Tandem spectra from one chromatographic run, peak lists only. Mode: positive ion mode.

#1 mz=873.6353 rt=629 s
{158.963, 10%}|{226.951, 17%}|{294.939, 3%}|{338.113, 3%}|{362.922, 4%}|{498.902, 3%}|{559.517, 100%}|{560.520, 30%}|{561.524, 6%}|{566.882, 4%}

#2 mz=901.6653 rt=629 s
{158.964, 16%}|{226.950, 29%}|{362.921, 18%}|{365.135, 11%}|{430.916, 9%}|{559.519, 100%}|{560.521, 38%}|{561.526, 8%}|{634.874, 6%}|{702.856, 7%}

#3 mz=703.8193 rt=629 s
{87.042, 14%}|{158.965, 29%}|{226.951, 100%}|{362.924, 14%}|{365.138, 15%}|{430.910, 49%}|{498.908, 16%}|{566.886, 10%}|{690.468, 9%}|{700.476, 10%}

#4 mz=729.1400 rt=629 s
{226.951, 18%}|{685.435, 100%}|{686.442, 53%}|{687.444, 16%}|{705.469, 23%}|{705.804, 19%}|{706.146, 36%}|{706.479, 32%}|{706.820, 22%}|{727.481, 31%}

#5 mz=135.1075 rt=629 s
{120.080, 34%}|{121.087, 100%}|{123.954, 13%}|{124.967, 6%}|{129.026, 10%}

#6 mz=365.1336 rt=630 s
{90.976, 20%}|{91.981, 2%}|{158.963, 16%}|{159.967, 3%}|{163.000, 2%}|{226.951, 21%}|{305.822, 1%}|{363.163, 2%}|{363.242, 3%}|{365.136, 100%}

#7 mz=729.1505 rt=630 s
{685.435, 100%}|{686.443, 56%}|{687.440, 13%}|{705.464, 27%}|{705.805, 30%}|{706.142, 42%}|{706.487, 34%}|{706.822, 19%}|{725.490, 15%}|{727.470, 40%}

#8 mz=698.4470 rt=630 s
{158.963, 45%}|{226.949, 100%}|{362.927, 36%}|{430.908, 23%}|{559.519, 39%}|{560.513, 15%}|{695.456, 16%}|{696.465, 26%}|{696.785, 17%}|{698.453, 68%}

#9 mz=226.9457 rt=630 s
{90.976, 100%}|{108.985, 5%}|{158.963, 50%}

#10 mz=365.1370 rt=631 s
{90.976, 18%}|{105.032, 1%}|{158.963, 18%}|{159.968, 1%}|{163.000, 2%}|{163.078, 1%}|{226.951, 23%}|{227.955, 2%}|{363.242, 3%}|{365.136, 100%}

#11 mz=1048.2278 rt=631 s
{87.043, 7%}|{158.963, 5%}|{226.950, 20%}|{362.930, 8%}|{430.912, 9%}|{1018.185, 6%}|{1018.702, 6%}|{1023.692, 10%}|{1046.703, 100%}|{1048.225, 79%}

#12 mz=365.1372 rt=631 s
{90.976, 14%}|{158.962, 11%}|{161.019, 1%}|{163.003, 1%}|{226.950, 19%}|{227.953, 2%}|{243.096, 1%}|{298.990, 1%}|{363.242, 1%}|{365.135, 100%}

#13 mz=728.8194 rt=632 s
{226.949, 14%}|{685.437, 100%}|{686.435, 53%}|{687.450, 14%}|{705.808, 13%}|{706.149, 30%}|{706.487, 37%}|{706.816, 10%}|{725.148, 11%}|{725.491, 13%}

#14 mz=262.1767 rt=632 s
{129.075, 6%}|{147.082, 7%}|{178.120, 6%}|{189.086, 6%}|{190.130, 4%}|{192.102, 4%}|{202.149, 4%}|{203.138, 3%}|{219.122, 6%}|{262.179, 100%}

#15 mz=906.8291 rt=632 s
{158.963, 29%}|{226.951, 100%}|{362.923, 57%}|{430.910, 42%}|{566.890, 24%}|{634.876, 30%}|{702.862, 36%}|{902.608, 32%}|{903.130, 31%}|{903.632, 22%}

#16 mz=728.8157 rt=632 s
{226.953, 15%}|{685.437, 100%}|{686.441, 46%}|{687.449, 13%}|{705.470, 13%}|{705.804, 15%}|{706.147, 42%}|{706.489, 34%}|{706.816, 23%}|{725.487, 29%}

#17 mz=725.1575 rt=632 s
{337.107, 6%}|{685.436, 100%}|{686.438, 47%}|{687.443, 10%}|{705.472, 9%}|{705.798, 13%}|{706.151, 25%}|{706.487, 29%}|{706.826, 14%}|{725.154, 17%}

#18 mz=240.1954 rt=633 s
{81.071, 6%}|{90.975, 5%}|{125.094, 4%}|{126.872, 4%}|{141.096, 5%}|{153.164, 4%}|{158.119, 5%}|{172.977, 5%}|{216.057, 7%}|{240.196, 100%}

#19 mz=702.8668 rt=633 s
{158.963, 29%}|{226.951, 92%}|{362.927, 38%}|{430.914, 100%}|{431.925, 10%}|{498.896, 30%}|{566.888, 21%}|{699.461, 14%}|{699.978, 16%}|{702.861, 10%}

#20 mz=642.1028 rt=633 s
{158.963, 10%}|{162.995, 12%}|{226.949, 33%}|{336.930, 9%}|{337.100, 9%}|{434.945, 10%}|{618.436, 9%}|{639.403, 11%}|{640.418, 100%}|{642.109, 66%}

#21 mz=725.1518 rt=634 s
{226.948, 7%}|{685.436, 100%}|{686.440, 50%}|{687.440, 11%}|{705.473, 11%}|{705.803, 9%}|{706.142, 26%}|{706.486, 21%}|{706.826, 9%}|{725.148, 36%}

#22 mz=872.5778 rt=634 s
{158.966, 22%}|{226.952, 100%}|{337.104, 13%}|{362.924, 29%}|{430.913, 41%}|{498.899, 15%}|{559.514, 54%}|{560.520, 21%}|{566.888, 21%}|{872.584, 42%}

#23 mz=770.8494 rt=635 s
{158.964, 30%}|{226.919, 7%}|{226.952, 100%}|{362.927, 26%}|{430.916, 35%}|{498.902, 35%}|{502.922, 7%}|{566.892, 16%}|{634.866, 12%}|{767.014, 8%}

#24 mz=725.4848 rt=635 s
{226.953, 9%}|{685.439, 100%}|{686.435, 44%}|{687.454, 11%}|{705.803, 10%}|{706.152, 26%}|{706.495, 9%}|{706.815, 14%}|{722.500, 7%}|{725.488, 34%}

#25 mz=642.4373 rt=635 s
{200.950, 10%}|{226.948, 38%}|{298.964, 10%}|{525.839, 14%}|{633.464, 9%}|{639.415, 19%}|{640.358, 14%}|{640.416, 100%}|{640.917, 82%}|{642.443, 92%}

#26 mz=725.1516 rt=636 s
{226.954, 17%}|{420.893, 8%}|{685.439, 100%}|{686.441, 51%}|{687.444, 16%}|{705.796, 12%}|{706.160, 17%}|{706.489, 10%}|{722.511, 8%}|{725.154, 54%}

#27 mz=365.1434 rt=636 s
{90.976, 85%}|{158.966, 100%}|{159.997, 5%}|{184.890, 6%}|{226.916, 6%}|{226.948, 100%}|{227.950, 11%}|{229.019, 5%}|{243.100, 7%}|{284.147, 5%}

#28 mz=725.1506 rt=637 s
{216.923, 6%}|{226.951, 10%}|{685.439, 100%}|{686.441, 42%}|{687.441, 6%}|{706.134, 11%}|{706.492, 11%}|{706.817, 7%}|{723.488, 6%}|{725.149, 99%}

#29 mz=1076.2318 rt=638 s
{158.959, 10%}|{226.949, 75%}|{298.964, 13%}|{362.924, 27%}|{430.909, 14%}|{498.917, 10%}|{702.865, 9%}|{770.853, 15%}|{1073.734, 9%}|{1076.228, 100%}

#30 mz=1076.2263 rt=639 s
{158.960, 10%}|{226.953, 50%}|{243.940, 7%}|{362.922, 14%}|{430.913, 23%}|{566.886, 7%}|{702.868, 10%}|{1046.704, 7%}|{1073.752, 9%}|{1076.225, 100%}

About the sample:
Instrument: maXis
Study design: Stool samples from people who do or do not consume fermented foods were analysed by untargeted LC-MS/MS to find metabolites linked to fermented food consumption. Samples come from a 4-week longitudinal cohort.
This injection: run type: blank
Project: Danone fermentation study
Repository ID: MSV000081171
